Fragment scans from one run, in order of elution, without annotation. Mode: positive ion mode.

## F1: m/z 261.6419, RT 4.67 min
105.0687 67
107.0828 55
110.9205 70
113.9850 63
131.9968 70
132.9658 69
154.0542 56
158.0144 54
161.1420 65
168.0923 62
170.0694 76
172.0242 67
180.9630 55
185.0445 56
186.1066 100
187.1078 69
188.1137 62
190.0869 60
191.0155 100
207.0560 58
212.0864 55
220.9405 68
221.0690 67
223.1422 64
235.1254 80
244.1428 81
253.1302 59
254.2016 100

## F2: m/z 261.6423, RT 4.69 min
95.0820 64
107.0455 58
139.1050 59
145.0903 54
147.0845 87
152.0399 67
152.9271 60
155.0783 73
160.9851 52
162.9582 54
175.9432 71
177.1013 64
180.1096 72
188.0342 93
189.1137 100
194.9132 53
198.9602 80
201.0430 77
201.0938 76
201.9753 71
212.1005 89
216.0842 60
221.0863 72
221.1810 60
232.0589 66
243.7444 84
246.0429 63
249.0804 53

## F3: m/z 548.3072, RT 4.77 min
122.0262 19
135.0275 16
138.1396 16
143.1080 21
157.1253 19
173.1305 15
227.1767 15
242.1284 16
255.1696 21
255.2147 15
265.1886 18
271.1687 40
281.1837 14
283.1669 15
300.2017 15
301.2106 18
313.2231 23
327.2241 16
335.2361 14
363.1229 20
397.2775 24
398.2776 23
399.2912 100
400.2913 30
429.2928 36
443.2480 15
459.2707 14
461.2698 15

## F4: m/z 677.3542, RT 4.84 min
122.0293 51
161.1267 44
183.1434 34
187.1022 30
234.0493 32
235.1375 33
251.0787 34
263.9361 43
271.1713 62
296.1763 33
301.2195 41
309.1527 39
339.0186 37
371.2155 39
381.1862 34
390.8914 40
396.0552 31
398.2644 35
399.2935 43
400.2965 46
409.2737 34
427.3046 31
429.3022 100
547.3190 36
548.3082 60
550.3265 88
552.3357 43
573.2507 44

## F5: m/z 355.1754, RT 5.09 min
127.0727 10
141.0508 22
144.0067 8
155.0861 10
160.1255 11
175.0419 13
177.0488 11
177.0912 10
198.8989 8
206.9273 9
224.9386 6
231.0963 7
232.0473 9
237.1093 100
238.1134 21
239.1176 15
241.1037 88
242.1055 22
255.1164 11
256.9061 8
259.0702 8
268.1010 7
269.0404 11
284.2361 6
296.9100 8
332.8688 8
353.2365 6
355.1729 43

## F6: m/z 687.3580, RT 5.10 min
107.9661 7
123.0819 9
123.9445 8
217.0894 10
236.9969 10
237.1209 11
240.9349 9
241.1010 8
251.0701 11
330.1546 8
347.9227 8
355.1732 100
356.1793 24
357.1825 12
358.2741 8
367.8873 9
398.1893 10
418.0904 8
422.8652 8
439.8447 9
467.0755 7
477.6904 9
487.8573 9
498.8244 10
503.8242 8
595.0987 10
654.3677 12
667.3218 10

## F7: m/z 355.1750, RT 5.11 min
123.0375 13
137.0518 15
141.0555 17
142.0571 15
155.0363 16
162.9126 16
164.0807 13
196.9527 16
207.9274 14
209.0826 13
219.0641 12
225.1115 12
226.9037 11
237.1113 100
238.1101 12
241.0997 46
242.1104 15
242.9250 9
243.1236 8
244.9175 12
259.0442 15
266.0548 9
293.2106 16
295.2042 9
296.2583 9
310.1577 10
329.1749 15
352.8546 10

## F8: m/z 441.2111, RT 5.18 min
123.0420 10
136.1238 8
141.0521 9
152.8904 9
157.0177 15
214.0386 9
214.9218 11
217.0892 8
221.1488 9
223.0913 100
224.0953 16
241.1037 71
242.1013 17
259.2303 9
276.9584 8
280.7904 9
283.1130 8
293.1904 8
315.1267 8
323.1469 44
323.1888 16
324.1480 17
325.1541 9
334.8978 8
341.1572 81
401.1134 8
439.2686 12
441.2126 28

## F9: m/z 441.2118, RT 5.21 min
101.0612 14
103.0477 12
107.9660 13
149.1264 13
157.0924 13
158.0868 15
185.9171 19
199.0474 14
214.1345 12
215.0733 13
223.0923 35
224.0973 16
225.0965 12
237.0731 14
241.1082 100
243.1111 10
253.1363 11
263.0249 11
273.0998 16
280.8802 10
280.9102 10
295.8816 13
323.0399 13
323.1503 24
324.1459 13
341.1563 26
356.8698 10
441.2079 30

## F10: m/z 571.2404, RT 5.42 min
117.0890 15
123.1215 17
189.0158 13
199.0279 14
209.0840 16
216.9221 14
277.1108 14
281.0984 14
295.1172 51
299.1054 13
300.1835 13
319.1779 15
335.8892 15
335.9184 12
350.8949 12
352.8512 13
356.0623 16
359.1069 13
367.1432 12
381.1491 28
389.1544 13
422.0309 14
435.7137 14
460.8252 13
471.1778 14
515.2798 16
537.1931 13
571.2398 100

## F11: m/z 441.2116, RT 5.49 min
106.0784 12
119.0551 10
123.0446 14
139.1127 10
167.1163 11
177.0943 11
223.0939 35
224.1003 14
227.0891 65
228.0873 21
229.1195 19
231.0425 10
237.1095 70
238.1108 35
239.1731 10
241.0962 12
261.0512 10
268.1311 10
285.1906 12
321.1982 13
327.1401 69
331.0783 12
337.1611 100
338.1664 21
370.2129 10
373.2558 13
380.1857 10
441.2139 42

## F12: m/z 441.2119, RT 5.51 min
118.0279 14
138.1542 13
141.0583 15
147.0827 19
184.0797 12
203.0666 14
212.1218 12
222.9050 13
223.0951 25
224.1041 12
227.0892 100
227.1474 14
228.0923 12
237.1069 45
238.1122 23
241.1036 20
266.1597 13
287.1094 14
323.1487 79
324.1485 26
327.1428 53
333.1854 15
335.2812 13
337.1591 30
338.1693 13
340.1859 13
352.1682 12
441.2152 38

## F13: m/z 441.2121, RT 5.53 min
135.0765 13
141.0487 18
163.0375 13
183.1141 10
188.0675 13
205.1163 11
209.0785 44
223.0911 30
223.1395 15
224.0947 11
225.0254 10
227.0888 35
228.0897 12
237.1080 17
238.1168 16
241.1089 38
258.9135 11
323.1447 100
324.1498 21
327.1412 21
337.1622 10
338.3050 11
342.1624 11
364.1600 11
398.0903 11
399.1751 12
439.2442 10
441.2087 28

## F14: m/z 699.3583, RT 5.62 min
134.9999 12
223.1212 14
226.9502 14
227.0926 10
249.0995 10
249.1686 10
277.0642 13
288.9171 12
359.2274 10
385.2262 9
387.6871 8
391.2337 5
397.0498 15
403.2564 12
431.0110 8
438.0304 8
442.8504 10
486.0692 8
495.3007 13
532.9618 9
553.1731 12
611.1782 10
637.2470 15
653.3491 7
655.3855 6
656.3998 7
683.1094 6
699.3604 100

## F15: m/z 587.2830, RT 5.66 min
167.0364 6
173.0777 69
174.0872 4
195.0642 6
277.0552 5
281.1815 4
283.9449 4
289.1905 6
303.1190 5
307.1273 5
314.1356 5
338.1005 4
355.2750 4
363.1850 4
369.0151 5
387.2183 5
389.2328 4
396.1709 5
406.9390 4
407.2482 4
437.1961 100
438.1978 27
439.2013 6
440.9984 4
491.2049 6
545.2786 5
585.2596 4
587.2848 4

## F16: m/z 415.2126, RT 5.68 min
91.0543 5
105.0721 5
107.0841 8
108.8988 6
111.0424 7
115.0500 5
117.0707 6
119.0849 100
120.0879 12
129.0751 6
129.1021 11
133.0678 8
135.0789 23
147.1188 6
157.0978 7
161.0967 6
194.9389 6
200.2064 5
218.9232 6
233.9797 7
236.9236 6
249.1786 6
268.2675 8
276.9257 6
329.0674 6
395.2048 6
396.3094 5
413.2460 6

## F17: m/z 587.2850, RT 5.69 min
127.1176 7
140.0648 6
153.1270 6
169.1055 11
173.0774 37
174.0770 8
269.0635 7
317.8925 7
337.1748 7
342.9073 8
346.1804 8
369.2058 6
391.2346 6
395.1563 8
399.1500 7
410.9511 7
437.1237 6
437.1956 100
438.1985 13
439.1883 8
440.2212 7
456.1042 7
464.0656 5
481.2163 10
501.2548 6
529.5592 7
564.2008 8
585.2750 8

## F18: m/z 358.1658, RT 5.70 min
83.0782 30
95.0880 47
123.1136 26
147.0276 52
147.1187 39
149.0222 27
156.0368 87
187.1024 29
191.0393 37
196.1146 53
203.0267 27
204.1056 27
205.1219 31
215.0195 30
219.0502 46
219.1469 26
224.9506 26
228.0582 48
228.0988 31
268.1336 34
276.0452 26
277.1381 100
293.0551 87
299.1088 30
311.0671 26
317.1814 36
321.0511 41
358.1649 80

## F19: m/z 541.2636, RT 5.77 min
104.1055 13
111.0402 15
132.9889 15
141.0558 26
169.1236 16
184.0721 18
185.9854 15
189.0377 15
223.0938 27
224.0990 20
241.1035 32
242.1042 16
323.1448 47
324.1518 21
341.1567 96
342.1722 22
344.1061 16
395.9766 15
401.3651 14
411.3788 14
423.1964 35
424.2155 27
441.2124 42
442.2057 27
481.2316 42
482.2319 16
539.3038 23
541.2621 100

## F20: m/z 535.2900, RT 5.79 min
97.0271 7
184.0688 5
203.0552 6
216.9900 5
220.9304 6
235.0985 7
238.0955 7
247.0220 6
263.9304 6
269.1877 6
287.1734 5
359.1002 6
375.1959 5
381.2061 6
387.0419 5
391.7310 7
396.8488 7
401.0665 6
401.2140 8
403.1258 6
451.2212 7
455.1147 6
470.4416 6
496.0731 6
497.3506 8
514.8201 7
533.3586 7
535.2876 100

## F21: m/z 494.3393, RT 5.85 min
95.0860 20
104.1059 74
119.0830 13
121.0982 12
133.0990 14
135.0116 18
166.0651 13
179.1390 14
184.0714 100
224.9565 14
236.1469 45
258.1036 16
263.1544 13
266.1525 53
267.1795 15
296.8550 14
302.2284 13
314.1349 17
317.1970 14
332.0993 16
337.1342 15
349.0594 18
355.2192 15
422.7054 16
476.3514 17
477.3162 17
486.8905 13
494.3349 22

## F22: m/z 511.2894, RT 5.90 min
104.1060 10
121.1025 11
135.1132 14
147.1161 22
158.9639 11
173.1353 13
179.1415 10
198.0155 14
220.9416 10
241.1891 21
248.9111 13
251.1392 14
259.2045 10
286.9973 14
296.8651 10
296.9886 11
297.0503 11
322.9149 14
323.1617 13
337.1778 11
340.1739 12
367.8908 14
396.0992 10
405.7843 12
424.9094 10
463.8118 13
509.2839 10
511.2878 100

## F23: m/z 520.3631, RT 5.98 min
91.0543 3
115.0736 4
119.0846 4
144.1015 4
145.1101 3
179.0887 3
184.0703 12
187.1517 4
236.1474 8
237.1506 3
263.2421 3
285.1836 4
287.1936 3
298.2769 3
311.1302 3
325.1728 3
333.1925 4
347.1589 2
351.1865 4
357.1943 3
385.1765 3
390.8452 2
393.2017 3
415.2751 3
420.9894 4
473.3296 3
502.7623 3
520.3623 100

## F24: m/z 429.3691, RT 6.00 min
111.0913 24
116.0693 85
121.1026 16
125.0949 20
129.1016 100
130.0886 16
130.1058 25
131.0861 15
135.1156 18
138.0206 17
147.1119 35
149.1315 15
155.0800 42
156.0840 15
158.0804 19
159.1171 17
163.1491 16
171.1066 14
173.0893 14
175.1103 13
185.1366 16
235.1454 16
277.2003 17
281.2376 15
323.1119 18
341.1497 20
380.3064 14
429.3675 24

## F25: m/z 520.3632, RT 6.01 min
104.1048 57
152.1138 11
166.0651 15
172.8841 13
179.0671 16
184.0724 100
185.0716 12
195.9821 11
236.1622 14
240.1107 12
282.8988 14
298.8781 15
331.1316 12
333.1955 12
340.9344 13
345.1883 13
345.9874 13
361.2789 11
365.2352 12
383.1785 12
400.8505 12
443.2404 11
446.3422 16
450.2823 12
483.2042 14
502.3314 12
503.3416 13
520.3622 87

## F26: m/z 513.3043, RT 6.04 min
109.0980 10
112.0530 9
113.8997 10
115.0731 11
145.0975 11
155.0832 15
156.1011 10
173.0775 13
199.0922 10
199.1118 10
215.1753 13
220.9291 9
236.1454 14
237.1098 11
241.1043 10
267.0651 10
271.9365 9
295.8814 10
297.0784 20
345.2024 9
368.9408 14
387.2127 12
410.1756 12
471.2948 9
502.1358 12
511.2832 54
511.5629 11
513.2972 100

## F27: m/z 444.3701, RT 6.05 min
97.0621 5
111.1134 5
115.0838 11
116.0703 5
117.0717 4
123.9776 5
131.0655 4
162.1110 5
190.1692 5
191.1778 5
192.0704 6
209.0799 6
218.1314 6
223.1124 5
232.9606 5
237.1500 5
239.1469 5
243.9903 7
252.9560 6
281.2167 5
331.1894 5
345.1955 5
351.1372 6
355.2215 6
387.3543 5
399.1427 6
406.3255 5
444.3668 100

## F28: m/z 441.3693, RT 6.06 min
107.0828 31
108.0902 22
109.0940 25
113.0697 40
115.0849 100
116.0698 40
116.0906 27
133.1007 26
135.0554 27
135.0832 26
139.0770 25
159.0704 26
168.0432 28
192.9706 23
209.0425 27
225.9395 22
226.1340 28
237.1224 27
251.0698 25
288.9325 28
301.1014 29
304.1516 22
308.8658 25
359.1860 24
405.3375 26
406.3228 23
424.3436 48
425.3568 22

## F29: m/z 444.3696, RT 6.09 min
107.9662 16
109.1024 18
133.0991 14
141.0686 18
141.0912 13
172.1210 15
173.0774 15
175.1473 18
185.0501 13
191.1037 16
198.9327 18
211.0850 18
224.9119 15
236.1505 13
237.2146 13
251.1931 19
256.9041 16
273.1891 13
280.9341 15
310.2213 17
315.1730 16
325.2729 14
331.1594 18
342.2073 14
360.1376 17
374.1822 15
402.1069 16
444.3665 100

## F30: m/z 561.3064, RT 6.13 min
102.0564 12
106.0455 12
135.0095 18
147.1189 11
184.0764 9
185.0719 12
200.0939 13
261.0348 13
262.9515 10
288.9149 11
289.1396 12
292.9082 9
304.9059 9
315.2016 9
318.2122 12
320.0859 9
326.8905 11
339.1958 15
343.2172 9
345.1991 13
391.2742 10
399.2589 14
407.2560 11
448.8525 8
468.2210 9
495.1116 13
559.2389 10
561.3016 100

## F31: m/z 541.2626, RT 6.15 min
104.1087 37
132.1023 25
223.0961 20
227.0858 53
237.1073 37
239.0546 14
241.1021 15
285.2239 15
289.1497 12
309.1345 28
323.1429 34
327.1412 53
337.1611 59
338.1627 28
340.9166 16
341.1540 16
349.2386 13
360.1871 13
381.2299 16
423.2071 22
424.1863 17
424.2175 13
437.2090 22
507.4903 16
538.3633 36
539.3049 14
539.3673 49
541.2593 100

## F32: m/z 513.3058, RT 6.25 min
136.0590 9
137.0451 10
177.1628 11
179.9499 9
226.9521 10
237.1105 13
249.1565 8
293.1056 11
294.9963 9
300.0943 9
301.8794 9
317.1229 12
342.1485 7
362.9001 6
363.1855 13
371.1663 9
379.1535 13
391.1833 9
409.1895 10
410.1808 8
427.1960 9
447.2682 11
454.3207 6
455.3309 13
470.3244 8
487.2512 9
511.3440 9
513.3043 100

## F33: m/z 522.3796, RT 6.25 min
107.9683 10
115.0713 9
143.0864 10
144.1024 12
157.1003 10
166.1654 10
173.0073 9
184.0746 73
215.1789 9
236.1475 12
239.1313 10
265.2574 21
269.2006 12
306.2138 10
307.2281 13
320.1497 12
368.8578 12
397.1894 10
407.4084 10
414.0433 10
430.1570 11
435.1328 9
447.1882 9
454.2292 12
455.1635 9
481.3036 9
504.2580 12
522.3785 100

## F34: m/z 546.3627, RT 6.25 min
104.1084 42
146.9824 13
163.0121 14
180.1261 13
184.0716 100
184.1146 14
185.0820 13
186.0831 13
201.1706 12
229.1341 12
236.1798 12
277.1012 13
281.0710 15
289.1551 13
304.2031 11
320.1319 13
330.8821 13
358.1765 13
363.2961 11
364.8857 11
379.1496 19
390.0663 11
397.4909 12
441.1274 12
448.1483 12
469.2592 12
485.2778 11
546.3672 45

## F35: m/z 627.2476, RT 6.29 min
135.0485 3
163.1084 3
171.1222 3
217.1097 3
263.1576 3
275.1628 3
319.0961 3
328.1360 5
332.1609 3
337.1597 2
337.2365 3
358.1345 3
377.2641 3
409.2014 3
453.1982 6
454.1843 3
476.8770 3
477.1943 3
481.1854 100
482.1882 25
483.1949 14
483.2697 3
494.2607 2
535.2527 3
567.3716 3
589.1754 2
608.1221 3
625.2582 3

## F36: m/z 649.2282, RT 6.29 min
127.0591 10
151.0625 9
158.9615 7
173.0725 8
178.0883 8
226.9458 9
231.0266 8
233.2158 7
244.1396 10
328.8683 7
329.2293 7
356.8965 8
378.2118 7
398.8804 7
470.1341 7
472.1429 7
482.2246 10
490.8419 8
503.1635 44
504.1766 10
549.1879 7
558.1746 7
562.1124 7
573.1747 9
585.1581 10
606.4104 9
620.7665 7
649.2270 100

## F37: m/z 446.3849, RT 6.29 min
111.0190 15
113.1344 11
126.0359 8
144.0998 11
161.0939 7
169.0897 9
172.0738 12
175.1103 11
185.1284 10
199.1459 7
203.1455 10
235.1223 10
241.9491 10
249.1436 8
255.1830 10
263.1414 12
268.1400 13
281.1374 11
299.2532 11
305.1729 8
337.1707 10
349.1671 7
370.3151 11
371.3115 11
415.2545 6
441.1686 7
444.3681 9
446.3861 100

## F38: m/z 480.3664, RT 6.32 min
104.1054 17
151.1068 7
228.0448 7
237.9294 9
240.9412 9
251.1241 7
266.0359 9
281.0977 8
294.8800 7
305.2358 7
311.2704 7
317.1016 8
337.1637 9
343.2205 8
349.1675 7
350.3847 7
357.1676 8
368.1777 7
377.3015 44
393.2967 100
394.2973 34
395.3004 10
396.2816 8
415.0360 8
418.1801 8
424.0736 7
447.2660 12
461.0948 8

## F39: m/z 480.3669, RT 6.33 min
104.1051 11
116.0725 10
124.9991 10
184.0706 24
185.0904 14
209.0770 12
213.1078 11
237.0886 10
241.9088 13
251.1251 15
272.1076 18
274.9185 10
298.2005 10
307.2276 10
311.2453 13
321.2184 14
343.0910 11
351.1558 10
377.2986 42
378.3026 15
383.1588 11
393.2984 100
394.2988 66
398.1413 12
405.1561 12
423.1513 10
447.2632 35
459.1347 11

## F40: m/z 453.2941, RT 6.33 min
107.0848 16
128.0294 32
129.0839 15
139.0371 15
192.9596 17
195.0970 15
215.1435 17
227.0657 21
259.8939 21
270.0694 21
295.0266 18
309.0827 17
312.8520 19
337.0390 16
354.9026 16
359.2388 16
366.2652 54
367.2760 18
369.1325 16
371.1734 16
383.2133 16
392.3075 20
407.2751 19
435.2801 46
436.3102 17
437.1937 16
437.3019 17
453.2949 100

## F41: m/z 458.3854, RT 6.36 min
97.0995 9
107.9662 8
111.1156 6
137.1336 8
149.0587 6
149.1316 6
153.1638 7
160.0029 20
161.0006 8
162.1213 6
165.0895 6
172.0661 6
178.0137 31
179.1071 6
196.0212 6
218.1434 8
219.2118 7
225.1746 8
256.9062 13
279.2088 6
283.2205 6
286.1991 7
382.0965 6
393.1983 7
405.1617 6
407.2194 9
454.3459 6
458.3804 100

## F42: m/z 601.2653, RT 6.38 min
121.0984 3
123.0842 4
123.1173 3
128.9825 3
131.0871 4
143.0865 5
158.1949 3
158.9984 5
161.0966 3
179.0999 3
235.1594 4
245.1331 3
247.1439 4
261.1537 3
265.2025 4
270.9873 3
296.1906 3
302.9836 3
309.0029 3
314.2200 3
321.2441 3
325.0220 3
367.1858 3
371.1627 4
455.2844 3
479.2234 3
489.3449 3
601.2614 100

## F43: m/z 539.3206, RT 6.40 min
181.0883 3
226.9483 3
247.1710 3
264.9680 4
268.9514 3
279.1414 3
279.9866 4
306.2300 3
319.2055 3
349.2444 3
357.1626 3
361.0018 4
381.3036 3
382.3130 3
394.1871 4
405.1723 3
415.2169 3
423.8794 3
425.1588 3
431.2498 3
432.2713 3
443.1931 3
451.2317 3
452.2723 3
506.3408 3
536.2879 3
537.3334 12
539.3140 100

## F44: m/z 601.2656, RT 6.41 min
139.1049 6
144.0684 5
145.0998 5
171.1166 6
195.0743 6
195.1271 9
207.1071 5
208.1480 5
215.1664 6
219.0166 5
220.9678 5
237.1647 7
262.9158 6
270.9788 5
272.9744 6
284.8866 5
303.0724 5
311.0761 5
355.2357 8
373.2460 7
378.2109 6
384.2105 5
393.2551 7
479.2126 6
499.2763 5
538.8442 5
557.3036 5
601.2589 100

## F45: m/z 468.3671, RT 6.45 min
155.1008 4
158.9714 4
183.0596 3
194.9357 3
207.0502 3
207.0960 3
208.8353 3
265.1664 3
271.1367 3
275.0703 3
295.1632 4
327.1848 3
337.1559 3
358.2172 3
365.3001 34
365.3718 3
366.3014 15
381.2959 100
381.3586 3
382.2983 46
383.2601 3
383.3018 6
384.2581 3
384.3947 3
394.3401 3
436.2827 3
449.3057 3
468.3698 9

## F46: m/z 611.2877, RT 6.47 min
107.9659 4
200.9519 4
257.1320 4
274.8851 4
324.9096 4
347.2279 6
348.2337 4
361.9063 5
465.2301 5
486.8411 5
488.8236 5
493.2585 5
497.8324 5
529.2598 4
537.2428 5
538.2610 25
539.2474 5
539.2677 5
543.2192 5
545.2707 8
546.2654 6
551.2556 5
551.3063 4
565.2768 9
567.2901 10
568.2937 16
596.8171 5
611.2875 100

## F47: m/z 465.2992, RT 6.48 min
109.1042 12
185.0116 11
185.0576 14
193.0837 12
194.9238 11
230.2011 14
242.9527 10
247.1148 12
249.9134 11
280.0201 10
338.3075 10
341.1762 9
357.1515 12
359.1942 13
365.3005 26
366.3116 11
371.0271 10
377.2016 18
381.2950 100
382.2996 14
383.2712 11
394.2071 9
396.8471 11
418.8507 9
419.2051 12
432.8635 10
445.2865 11
459.2192 11

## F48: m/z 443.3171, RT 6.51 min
111.0800 41
113.0605 48
121.1012 100
130.0742 41
133.0991 45
163.1163 48
163.1442 75
168.9399 48
169.1003 50
173.0989 43
175.0717 51
177.0859 42
181.0997 55
199.1116 92
201.1664 42
220.9302 48
226.1643 45
227.1531 45
255.1738 58
255.2056 74
265.1945 44
272.0621 44
283.2145 47
291.1666 43
301.2122 78
311.2002 45
354.2437 50
437.1694 45

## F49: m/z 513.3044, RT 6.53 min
121.0963 28
163.1494 48
165.1664 28
175.1554 32
177.1153 25
177.1615 28
185.0449 26
190.9251 25
192.9517 23
199.0284 28
234.0834 50
244.1339 39
284.9114 25
290.9360 24
304.9963 28
313.2683 29
314.0966 30
337.2732 48
339.2723 39
341.1739 24
359.2925 28
409.2651 35
466.3410 30
470.3067 25
473.1780 29
493.2844 26
494.3856 26
513.3065 100

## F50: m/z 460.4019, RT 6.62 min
146.1133 9
159.0590 7
169.0453 6
177.0801 5
203.1422 7
207.0698 5
214.9037 8
227.1732 6
229.1965 7
256.9053 7
264.2364 7
265.2694 6
282.0618 7
299.2422 7
307.1328 7
309.0926 5
310.1432 9
324.8986 9
351.1924 8
378.2303 7
395.2112 9
401.2639 8
405.3046 6
423.1463 6
435.1852 6
443.1931 6
458.2471 5
460.3976 100

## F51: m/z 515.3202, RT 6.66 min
151.1429 13
158.9610 18
175.1414 15
185.0383 14
209.9262 14
219.0636 14
250.9147 14
250.9399 15
252.1501 17
266.1484 22
293.1487 14
321.1605 13
337.0564 12
350.2790 18
356.9218 18
362.9024 14
364.2002 13
367.0010 21
376.1853 30
379.1867 15
380.1368 18
399.1575 14
406.8605 14
438.7961 13
513.2957 13
513.3260 15
513.4231 15
515.3161 100

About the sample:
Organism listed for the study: Scleractinia
Mass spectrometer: maXis
Preparation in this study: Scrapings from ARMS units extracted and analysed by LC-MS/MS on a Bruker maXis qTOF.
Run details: material: ARMS unit scrapings; method: maXis qTOF LC-MS; setting: coral reef with pH gradient, Papua New Guinea
Dataset: Papua New Guinea pH gradient ARMS
Tags: marine, coral, ARMS
